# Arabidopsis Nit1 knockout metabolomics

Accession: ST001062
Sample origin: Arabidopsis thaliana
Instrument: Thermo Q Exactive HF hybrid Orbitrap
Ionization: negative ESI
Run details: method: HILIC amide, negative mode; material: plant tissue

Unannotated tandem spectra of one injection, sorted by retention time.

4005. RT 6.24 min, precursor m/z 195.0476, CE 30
large [>30%]: 195.0516
small [<10%]: 79.9560; 80.9556; 106.9798

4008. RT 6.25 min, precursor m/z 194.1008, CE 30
large [>30%]: 79.9561
medium [10-30%]: 106.9797
small [<10%]: 80.9639

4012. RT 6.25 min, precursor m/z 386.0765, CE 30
large [>30%]: 194.0487

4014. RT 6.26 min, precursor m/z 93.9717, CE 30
large [>30%]: 52.5090; 59.4461; 66.1674; 80.3454; 83.9539

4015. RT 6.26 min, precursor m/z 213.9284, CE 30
large [>30%]: 60.0267; 66.9649; 146.0972; 148.1123; 184.9185

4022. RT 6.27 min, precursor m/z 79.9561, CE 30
large [>30%]: 79.9561
small [<10%]: 62.2874; 67.2197; 69.4962; 77.1729

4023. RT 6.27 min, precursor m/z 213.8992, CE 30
large [>30%]: 66.9647; 148.1120
medium [10-30%]: 146.0960; 174.1975

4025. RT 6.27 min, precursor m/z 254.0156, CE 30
large [>30%]: 61.9870

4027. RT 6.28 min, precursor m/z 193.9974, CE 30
large [>30%]: 79.9561
medium [10-30%]: 106.9797
small [<10%]: 80.9638

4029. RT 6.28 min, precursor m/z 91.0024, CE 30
large [>30%]: 56.4909; 59.3941; 65.4214; 71.5057; 81.6660

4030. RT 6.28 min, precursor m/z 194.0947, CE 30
large [>30%]: 79.9561
medium [10-30%]: 106.9797
small [<10%]: 80.9639

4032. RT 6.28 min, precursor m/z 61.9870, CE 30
large [>30%]: 61.9870

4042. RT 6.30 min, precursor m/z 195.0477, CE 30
large [>30%]: 79.9561
medium [10-30%]: 106.9798
small [<10%]: 80.9556

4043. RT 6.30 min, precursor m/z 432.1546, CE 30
large [>30%]: 194.0487

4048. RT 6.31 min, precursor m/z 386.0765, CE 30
large [>30%]: 194.0487

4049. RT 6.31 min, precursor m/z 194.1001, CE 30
large [>30%]: 79.9560
medium [10-30%]: 106.9796
small [<10%]: 194.1009

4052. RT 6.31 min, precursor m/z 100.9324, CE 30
large [>30%]: 100.9324
small [<10%]: 59.0126; 71.8956; 73.0283

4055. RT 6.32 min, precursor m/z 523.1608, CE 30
large [>30%]: 194.0487

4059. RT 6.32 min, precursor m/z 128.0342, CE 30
large [>30%]: 128.0342
small [<10%]: 82.0285

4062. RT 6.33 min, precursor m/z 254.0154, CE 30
large [>30%]: 61.9870

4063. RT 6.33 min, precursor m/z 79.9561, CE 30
large [>30%]: 79.9561
small [<10%]: 51.4527; 61.5170

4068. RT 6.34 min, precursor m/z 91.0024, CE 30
large [>30%]: 60.3319; 66.9665

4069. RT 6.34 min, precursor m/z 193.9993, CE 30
large [>30%]: 79.9561
medium [10-30%]: 106.9797
small [<10%]: 80.9639

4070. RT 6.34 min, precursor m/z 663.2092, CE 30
large [>30%]: 194.0487

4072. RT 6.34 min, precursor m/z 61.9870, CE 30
large [>30%]: 61.9870

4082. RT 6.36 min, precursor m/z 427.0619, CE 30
large [>30%]: 194.0487
small [<10%]: 59.0125; 153.0912; 427.0620

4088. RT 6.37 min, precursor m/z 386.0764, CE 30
large [>30%]: 194.0487

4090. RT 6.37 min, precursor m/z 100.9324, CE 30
large [>30%]: 100.9324
small [<10%]: 59.0126; 73.0283

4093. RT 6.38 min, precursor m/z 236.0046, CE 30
large [>30%]: 61.9870
medium [10-30%]: 142.9977

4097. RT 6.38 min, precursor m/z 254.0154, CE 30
large [>30%]: 61.9870

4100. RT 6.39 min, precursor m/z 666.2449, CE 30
large [>30%]: 194.0486

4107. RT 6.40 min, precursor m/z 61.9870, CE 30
large [>30%]: 61.9870

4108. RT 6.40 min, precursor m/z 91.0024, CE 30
large [>30%]: 57.6205; 81.2444

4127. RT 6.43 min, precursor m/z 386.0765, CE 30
large [>30%]: 194.0487

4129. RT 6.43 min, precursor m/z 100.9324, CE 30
large [>30%]: 100.9324
small [<10%]: 57.0331; 73.0279; 73.9685

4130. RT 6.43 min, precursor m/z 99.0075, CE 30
large [>30%]: 71.0125
small [<10%]: 99.0079

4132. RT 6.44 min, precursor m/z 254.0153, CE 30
large [>30%]: 61.9870

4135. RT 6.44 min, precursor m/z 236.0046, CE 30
large [>30%]: 61.9870
small [<10%]: 142.9978

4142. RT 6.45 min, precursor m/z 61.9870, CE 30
large [>30%]: 61.9870

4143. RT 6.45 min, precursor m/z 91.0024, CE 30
large [>30%]: 64.3770; 74.8159

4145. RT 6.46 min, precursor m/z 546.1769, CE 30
large [>30%]: 194.0487

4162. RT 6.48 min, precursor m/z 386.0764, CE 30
large [>30%]: 194.0487

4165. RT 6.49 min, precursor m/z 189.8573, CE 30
large [>30%]: 143.8642; 161.8749
medium [10-30%]: 61.9870; 189.8575

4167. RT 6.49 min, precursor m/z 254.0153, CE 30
large [>30%]: 61.9870

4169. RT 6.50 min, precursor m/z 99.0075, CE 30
large [>30%]: 71.0126
small [<10%]: 78.9644; 99.0076

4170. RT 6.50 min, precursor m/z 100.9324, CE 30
large [>30%]: 100.9324
small [<10%]: 53.9781; 57.0332; 59.0123; 73.0282

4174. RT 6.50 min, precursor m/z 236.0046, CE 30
large [>30%]: 61.9870
medium [10-30%]: 142.9976

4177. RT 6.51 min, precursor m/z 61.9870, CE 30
large [>30%]: 61.9870

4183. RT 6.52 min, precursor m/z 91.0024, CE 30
large [>30%]: 56.0510

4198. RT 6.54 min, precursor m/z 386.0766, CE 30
large [>30%]: 194.0488

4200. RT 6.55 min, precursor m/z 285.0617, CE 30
large [>30%]: 153.0184; 285.0619
medium [10-30%]: 109.0284
small [<10%]: 152.0106
